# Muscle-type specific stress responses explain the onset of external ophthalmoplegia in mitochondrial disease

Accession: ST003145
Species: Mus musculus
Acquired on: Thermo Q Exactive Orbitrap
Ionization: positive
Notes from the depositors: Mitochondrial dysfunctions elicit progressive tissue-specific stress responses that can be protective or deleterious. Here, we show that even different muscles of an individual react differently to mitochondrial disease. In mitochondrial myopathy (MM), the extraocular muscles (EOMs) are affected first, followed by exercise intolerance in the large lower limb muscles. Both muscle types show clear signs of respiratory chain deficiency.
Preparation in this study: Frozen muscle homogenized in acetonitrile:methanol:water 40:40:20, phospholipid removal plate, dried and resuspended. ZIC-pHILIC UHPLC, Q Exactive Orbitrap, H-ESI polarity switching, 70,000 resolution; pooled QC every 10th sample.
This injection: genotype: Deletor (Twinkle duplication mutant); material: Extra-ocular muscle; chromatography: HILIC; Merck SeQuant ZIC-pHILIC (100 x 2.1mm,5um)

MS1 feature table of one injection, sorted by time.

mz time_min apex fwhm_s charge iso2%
464.373 0.06 1.1e5 24 - -
416.373 0.06 8.6e4 18 - -
167.154 0.10 3.2e5 23 - -
82.053 0.22 1.1e6 11 - -
104.071 0.46 1.3e6 10 - -
82.053 0.46 1.3e6 16 - -
81.045 0.46 5.0e5 57 - -
104.071 0.54 1.5e6 6 - -
180.159 0.62 9.4e4 121 - -
104.071 0.66 1.4e6 5 - -
82.053 0.66 1.2e6 5 - -
114.066 0.82 1.1e6 104 - -
186.222 0.82 2.6e5 88 1 -
104.071 0.84 1.5e6 11 - -
198.185 0.88 2.9e5 122 - -
104.071 0.90 1.3e6 7 - -
104.071 1.14 1.5e6 23 - -
82.053 1.14 1.4e6 31 - -
228.232 1.36 1.1e5 121 - -
234.077 1.38 3.9e5 116 1 -
82.053 1.42 1.3e6 14 - -
210.170 1.48 9.2e4 123 - -
404.187 1.56 7.8e4 121 - -
104.071 1.62 1.5e6 14 - -
82.053 1.62 1.4e6 13 - -
104.107 1.76 2.9e5 6 - -
239.139 1.78 1.9e6 111 1 -
104.071 1.78 1.5e6 5 - -
82.053 1.78 1.4e6 5 - -
146.980 1.78 2.1e5 107 - -
313.176 1.78 1.2e5 121 1 -
250.051 1.82 5.0e5 116 - -
193.134 1.82 2.1e5 119 1 -
256.165 1.82 1.7e5 103 - -
277.095 1.82 9.7e4 66 - -
144.982 1.84 4.5e5 111 - -
331.002 1.86 1.4e5 124 - -
74.071 1.86 1.0e5 19 - -
261.121 1.86 8.2e4 55 - -
118.082 1.90 7.7e4 19 - -
